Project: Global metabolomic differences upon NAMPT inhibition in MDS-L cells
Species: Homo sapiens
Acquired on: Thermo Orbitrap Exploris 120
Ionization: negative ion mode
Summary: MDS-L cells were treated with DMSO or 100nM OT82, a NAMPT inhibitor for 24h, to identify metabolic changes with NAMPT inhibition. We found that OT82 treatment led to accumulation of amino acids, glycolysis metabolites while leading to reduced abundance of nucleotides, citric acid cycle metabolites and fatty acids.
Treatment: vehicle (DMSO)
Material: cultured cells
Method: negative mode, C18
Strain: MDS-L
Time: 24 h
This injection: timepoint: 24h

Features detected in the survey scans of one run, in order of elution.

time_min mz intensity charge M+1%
2.06 867.595 7.2e4 - -
2.06 309.207 6.3e4 - -
2.06 844.607 1.3e5 - -
2.06 236.879 8.3e4 - -
2.06 89.941 5.9e4 - -
2.06 383.208 5.1e4 - -
2.06 859.533 4.5e4 - -
2.06 214.153 4.1e4 - -
2.07 215.051 1.9e5 - -
2.07 247.843 9.4e4 - -
2.07 806.583 7.0e4 - -
2.07 143.035 4.1e4 - -
2.07 293.175 3.4e5 1 21
2.07 391.252 2.0e5 - -
2.07 271.192 1.9e5 - -
2.07 761.581 1.7e5 - -
2.07 816.576 1.7e5 - -
2.07 787.532 1.4e5 - -
2.07 205.087 7.9e4 - -
2.07 349.242 7.0e4 - -
2.07 423.331 6.5e4 - -
2.07 899.506 6.4e4 - -
2.07 134.035 5.8e4 - -
2.07 165.092 5.2e4 - -
2.07 289.129 4.8e4 - -
2.07 418.271 4.6e4 - -
2.08 305.176 3.6e5 1 16
2.08 147.947 3.1e5 - -
2.08 136.863 1.2e5 - -
2.08 854.591 7.2e4 - -
2.08 185.155 6.6e4 - -
2.08 325.202 5.9e4 - -
2.08 97.066 5.6e4 - -
2.08 833.517 4.0e4 - -
2.08 462.257 3.1e5 2 46
2.08 375.258 1.2e5 - -
2.08 325.166 8.1e4 - -
2.08 390.277 7.9e4 - -
2.08 419.229 5.2e4 - -
2.08 732.482 4.8e4 - -
2.08 722.513 4.7e4 - -
2.08 473.239 4.6e4 - -
2.09 401.302 3.3e5 1 20
2.09 189.092 1.8e5 - -
2.09 482.255 1.5e5 2 57
2.09 166.051 1.5e5 - -
2.09 177.092 1.3e5 - -
2.09 103.957 1.1e5 - -
2.09 365.088 6.8e4 - -
2.09 315.218 6.5e4 - -
2.09 405.213 5.7e4 - -
2.09 883.534 5.1e4 - -
2.09 459.260 4.9e4 - -
2.09 358.123 4.7e4 - -
2.09 381.115 4.5e4 - -
2.09 836.545 3.6e5 1 49
2.09 193.087 2.4e5 - -
2.09 820.598 1.5e5 - -
2.09 405.268 1.5e5 - -
2.09 826.561 1.4e5 - -
2.09 842.590 1.2e5 - -
2.09 237.150 1.1e5 - -
2.09 387.286 1.1e5 - -
2.09 802.560 9.0e4 1 56
2.09 395.131 7.5e4 - -
2.09 830.592 7.0e4 - -
2.09 852.575 4.8e4 - -
2.09 832.512 4.3e4 - -
2.09 187.134 3.9e4 - -
2.10 224.028 3.8e5 - -
2.10 840.576 3.6e5 - -
2.10 810.529 3.5e5 - -
2.10 786.529 3.1e5 - -
2.10 812.545 1.7e5 - -
2.10 868.607 1.4e5 - -
2.10 287.223 1.0e5 - -
2.10 357.228 7.9e4 - -
2.10 808.512 6.5e4 - -
2.10 384.174 6.4e4 - -
2.10 332.676 5.7e4 - -
2.10 298.156 5.1e4 - -
2.10 229.145 2.8e5 - -
2.10 99.009 1.2e5 - -
2.10 197.118 9.4e4 - -
2.10 337.239 8.3e4 - -
2.10 225.113 5.3e4 - -
2.10 137.036 4.7e4 - -
2.10 283.191 2.4e5 - -
2.10 136.863 1.3e5 - -
2.10 346.177 1.1e5 - -
2.10 301.202 9.0e4 - -
2.10 758.417 6.3e4 - -
2.10 313.202 5.6e4 - -
2.10 358.250 4.7e4 - -
2.10 855.595 4.6e4 - -
2.11 377.201 1.1e5 - -
2.11 212.075 7.0e4 - -
2.11 889.574 5.6e4 - -
2.11 503.108 5.3e4 - -
2.11 910.553 5.1e4 - -
2.11 535.275 5.0e4 - -
2.11 788.545 1.8e5 - -
2.11 332.174 1.4e5 - -
2.11 866.592 1.0e5 - -
2.11 259.137 6.7e4 - -
2.11 444.198 6.6e4 - -
2.11 155.108 5.7e4 - -
2.11 148.907 4.9e4 - -
2.11 349.091 4.9e4 - -
2.12 834.529 2.5e5 - -
2.12 811.533 2.2e5 - -
2.12 766.539 1.4e5 - -
2.12 369.051 1.2e5 - -
2.12 817.579 1.0e5 - -
2.12 180.067 1.0e5 - -
2.12 802.597 7.8e4 - -
2.12 757.915 6.8e4 - -
2.12 253.145 6.8e4 - -
2.12 827.563 6.7e4 - -
2.12 227.093 6.4e4 - -
2.12 345.283 5.1e4 - -
2.12 475.265 4.9e4 - -
2.12 404.255 4.8e4 - -
2.12 333.156 4.8e4 - -
2.12 468.234 4.7e4 - -
2.12 284.195 4.6e4 - -
2.12 263.060 3.5e5 - -
2.12 191.108 2.7e5 - -
2.12 287.186 1.9e5 - -
2.12 768.531 1.4e5 - -
2.12 146.908 1.1e5 - -
2.12 339.181 8.0e4 - -
2.12 470.286 7.8e4 - -
2.12 221.067 7.4e4 - -
2.12 373.223 6.3e4 - -
2.12 460.206 5.3e4 - -
2.12 335.223 3.9e4 - -
2.13 805.580 2.2e5 - -
2.13 195.139 1.6e5 - -
2.13 795.551 1.0e5 - -
2.13 359.244 4.9e4 - -
2.13 461.239 4.6e4 - -
2.13 147.019 3.9e4 - -
2.13 436.283 1.4e5 - -
2.13 864.574 9.5e4 - -
2.13 762.585 7.0e4 - -
2.13 438.253 6.9e4 - -
2.13 174.887 6.5e4 - -
2.13 859.534 6.4e4 - -
2.13 325.202 6.4e4 - -
2.13 843.594 5.5e4 - -
2.14 203.108 2.1e5 - -
2.14 403.252 1.8e5 - -
2.14 794.583 1.4e5 - -
2.14 475.197 1.2e5 - -
2.14 593.874 1.0e5 - -
2.14 789.548 9.4e4 - -
2.14 869.610 8.6e4 - -
2.14 392.292 8.4e4 - -
2.14 333.207 7.3e4 - -
2.14 308.198 5.9e4 - -
2.14 95.025 5.2e4 - -
2.14 391.197 4.5e4 - -
2.14 357.247 2.7e5 1 25
2.14 223.134 2.1e5 - -
2.14 909.550 1.1e5 - -
2.14 429.191 7.5e4 - -
2.14 251.165 6.3e4 - -
2.15 341.233 1.3e5 - -
2.15 251.060 1.3e5 - -
2.15 347.094 1.1e5 - -
2.15 416.022 7.0e4 - -
2.15 253.217 5.1e4 - -
2.15 285.171 5.0e4 - -
2.15 249.150 2.4e5 - -
2.15 489.213 1.9e5 1 39
2.15 219.103 1.9e5 - -
2.15 385.260 6.8e4 - -
2.15 219.088 6.6e4 - -
2.15 393.374 5.6e4 - -
2.15 295.191 4.3e4 - -
2.15 297.207 9.0e4 - -
2.15 298.156 7.5e4 - -
2.15 426.315 6.4e4 - -
2.15 239.165 5.8e4 - -
2.16 285.207 2.8e5 1 25
2.16 448.175 2.5e5 - -
2.16 371.244 1.4e5 - -
2.16 428.185 5.7e4 - -
2.16 371.084 4.8e4 - -
2.16 225.111 2.4e5 - -
2.16 311.117 1.9e5 - -
2.16 435.278 1.3e5 - -
2.16 503.163 1.2e5 - -
2.16 359.262 1.1e5 - -
2.16 506.137 1.1e5 - -
2.16 187.098 9.4e4 - -
2.16 369.265 7.5e4 - -
2.16 587.239 7.1e4 - -
2.16 122.025 6.9e4 - -
